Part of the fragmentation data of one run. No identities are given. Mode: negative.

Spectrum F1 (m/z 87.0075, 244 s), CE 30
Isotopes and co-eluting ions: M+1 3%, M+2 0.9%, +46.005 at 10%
87.007	100
77.989	5
50.038	4
58.969	4
63.976	4

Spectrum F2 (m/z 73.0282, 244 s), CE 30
73.028	100
62.926	1

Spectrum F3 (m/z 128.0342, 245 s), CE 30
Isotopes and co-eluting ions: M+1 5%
128.034	100
82.028	2
125.875	1
62.908	1

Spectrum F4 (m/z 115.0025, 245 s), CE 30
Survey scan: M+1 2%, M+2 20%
71.013	100
115.002	39
61.970	28

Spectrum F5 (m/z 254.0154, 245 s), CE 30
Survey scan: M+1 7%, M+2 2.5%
61.987	100

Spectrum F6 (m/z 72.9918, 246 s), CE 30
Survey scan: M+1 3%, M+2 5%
72.992	100
56.696	1

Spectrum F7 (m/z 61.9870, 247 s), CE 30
61.987	100

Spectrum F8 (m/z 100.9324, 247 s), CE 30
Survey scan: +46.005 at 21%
100.932	100
73.995	4
72.992	4
73.028	4
59.013	3

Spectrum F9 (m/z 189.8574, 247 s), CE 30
143.864	100
161.875	46
61.987	19
189.858	16
117.914	6

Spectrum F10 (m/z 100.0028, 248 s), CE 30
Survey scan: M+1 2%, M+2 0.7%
72.992	100

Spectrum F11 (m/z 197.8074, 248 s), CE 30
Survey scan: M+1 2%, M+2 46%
197.807	100
162.838	84
160.841	32

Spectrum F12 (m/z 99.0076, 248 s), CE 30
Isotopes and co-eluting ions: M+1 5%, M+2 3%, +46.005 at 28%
71.013	100
99.008	19
55.018	3
53.002	3

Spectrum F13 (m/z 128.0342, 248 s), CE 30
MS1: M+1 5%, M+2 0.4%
128.034	100
82.028	2

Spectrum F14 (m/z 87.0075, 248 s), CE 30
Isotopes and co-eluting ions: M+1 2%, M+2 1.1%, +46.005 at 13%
87.007	100
59.013	6
54.040	5
69.918	4
61.932	4
51.922	4

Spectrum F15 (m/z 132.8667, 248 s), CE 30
132.867	100
72.992	5
75.007	5
71.013	3
115.003	2

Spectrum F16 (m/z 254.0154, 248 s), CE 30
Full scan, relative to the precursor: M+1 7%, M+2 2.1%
61.987	100

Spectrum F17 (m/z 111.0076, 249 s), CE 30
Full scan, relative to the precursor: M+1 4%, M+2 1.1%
83.013	100
55.018	26
111.008	19
76.912	2

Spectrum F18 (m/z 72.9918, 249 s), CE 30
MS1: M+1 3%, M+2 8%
72.992	100
51.234	1

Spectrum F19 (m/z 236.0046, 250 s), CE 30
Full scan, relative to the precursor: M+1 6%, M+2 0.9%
61.987	100
142.998	11

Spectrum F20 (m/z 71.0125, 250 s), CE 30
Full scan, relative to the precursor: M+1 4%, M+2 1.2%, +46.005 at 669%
71.013	100
53.002	11
68.997	4

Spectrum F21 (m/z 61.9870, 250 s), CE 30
61.987	100

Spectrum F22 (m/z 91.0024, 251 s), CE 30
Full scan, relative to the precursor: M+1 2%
50.030	100
70.932	86
57.864	85

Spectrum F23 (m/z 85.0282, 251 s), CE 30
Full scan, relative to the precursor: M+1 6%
55.018	100
57.033	69
85.028	44
74.448	7
74.291	7

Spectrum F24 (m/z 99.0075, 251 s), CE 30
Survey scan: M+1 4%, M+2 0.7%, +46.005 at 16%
71.013	100
99.008	8
53.002	4

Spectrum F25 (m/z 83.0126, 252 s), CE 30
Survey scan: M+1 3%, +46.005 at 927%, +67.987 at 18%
83.013	100
55.018	76
54.057	2

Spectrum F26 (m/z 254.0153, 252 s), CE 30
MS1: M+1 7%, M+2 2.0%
61.987	100

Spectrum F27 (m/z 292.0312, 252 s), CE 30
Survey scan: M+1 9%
72.992	100
100.003	63

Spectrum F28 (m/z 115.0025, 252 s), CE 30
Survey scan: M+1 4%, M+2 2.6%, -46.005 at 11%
87.008	100
59.013	73
115.002	64
71.012	58
87.921	14

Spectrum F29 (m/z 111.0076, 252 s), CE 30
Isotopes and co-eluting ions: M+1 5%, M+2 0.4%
83.013	100
55.018	32
111.007	17

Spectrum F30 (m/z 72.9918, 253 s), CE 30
72.992	100
61.295	2
62.829	2
71.013	2

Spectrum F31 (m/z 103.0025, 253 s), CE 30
59.013	100
103.002	6

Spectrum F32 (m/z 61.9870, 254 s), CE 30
61.987	100

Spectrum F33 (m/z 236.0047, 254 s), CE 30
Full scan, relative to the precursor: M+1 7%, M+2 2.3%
61.987	100
142.998	10

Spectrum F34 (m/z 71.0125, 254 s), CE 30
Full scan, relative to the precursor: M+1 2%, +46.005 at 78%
71.013	100
53.002	12
68.997	3

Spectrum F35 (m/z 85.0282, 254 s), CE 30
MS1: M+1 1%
55.018	100
57.033	70
85.028	32

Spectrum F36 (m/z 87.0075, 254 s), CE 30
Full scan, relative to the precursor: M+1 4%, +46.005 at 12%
87.008	100
72.992	5
59.013	4

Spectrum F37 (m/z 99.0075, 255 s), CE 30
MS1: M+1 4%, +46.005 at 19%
71.013	100
99.008	13
53.002	5

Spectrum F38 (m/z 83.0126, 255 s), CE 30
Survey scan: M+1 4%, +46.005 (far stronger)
83.013	100
55.018	75
71.012	4

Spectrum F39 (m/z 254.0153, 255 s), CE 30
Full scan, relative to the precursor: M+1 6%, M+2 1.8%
61.987	100

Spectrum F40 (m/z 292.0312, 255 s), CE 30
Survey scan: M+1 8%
72.992	100
100.003	70
117.927	3

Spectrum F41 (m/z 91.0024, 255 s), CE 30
50.119	100
81.059	96
87.310	89

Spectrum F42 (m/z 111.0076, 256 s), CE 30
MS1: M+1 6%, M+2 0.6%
83.013	100
55.018	30
111.008	16

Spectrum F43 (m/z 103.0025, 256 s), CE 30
59.013	100
103.003	6

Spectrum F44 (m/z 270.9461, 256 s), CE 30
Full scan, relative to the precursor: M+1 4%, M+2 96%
78.918	100

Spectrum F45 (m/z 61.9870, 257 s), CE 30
61.987	100

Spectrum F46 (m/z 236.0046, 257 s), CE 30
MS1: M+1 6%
61.987	100
142.998	10

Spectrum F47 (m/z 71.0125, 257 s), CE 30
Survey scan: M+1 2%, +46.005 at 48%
71.013	100
53.002	11
68.997	4

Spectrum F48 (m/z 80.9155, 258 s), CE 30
80.916	100

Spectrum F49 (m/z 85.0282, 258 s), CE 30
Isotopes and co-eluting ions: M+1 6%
55.018	100
57.033	66
85.028	43
71.012	7
64.053	6

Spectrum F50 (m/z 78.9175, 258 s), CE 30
78.918	100

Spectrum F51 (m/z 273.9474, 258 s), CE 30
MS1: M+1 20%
80.916	100
273.947	2

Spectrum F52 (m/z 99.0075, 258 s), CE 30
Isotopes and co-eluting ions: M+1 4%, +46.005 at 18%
71.013	100
99.008	12
53.002	5

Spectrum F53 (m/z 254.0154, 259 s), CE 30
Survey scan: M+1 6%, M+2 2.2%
61.987	100

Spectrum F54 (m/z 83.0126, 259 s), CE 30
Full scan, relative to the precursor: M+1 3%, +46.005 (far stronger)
83.013	100
55.018	78
71.012	6

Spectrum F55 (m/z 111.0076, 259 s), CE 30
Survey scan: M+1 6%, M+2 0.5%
83.013	100
55.018	30
111.008	17

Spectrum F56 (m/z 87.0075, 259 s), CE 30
87.008	100
72.992	13
59.013	5

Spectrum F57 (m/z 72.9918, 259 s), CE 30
72.992	100
50.608	3

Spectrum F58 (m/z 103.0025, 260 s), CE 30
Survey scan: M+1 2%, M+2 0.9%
59.013	100
103.003	5

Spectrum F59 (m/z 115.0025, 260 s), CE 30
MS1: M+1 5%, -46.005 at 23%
87.007	100
59.013	65
71.013	35
66.922	9

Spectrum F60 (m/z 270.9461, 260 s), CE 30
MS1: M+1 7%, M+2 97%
78.918	100
270.946	2

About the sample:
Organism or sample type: Arabidopsis thaliana
Instrument: Thermo Q Exactive HF hybrid Orbitrap
This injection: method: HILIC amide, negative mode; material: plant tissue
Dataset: Arabidopsis Nit1 knockout metabolomics
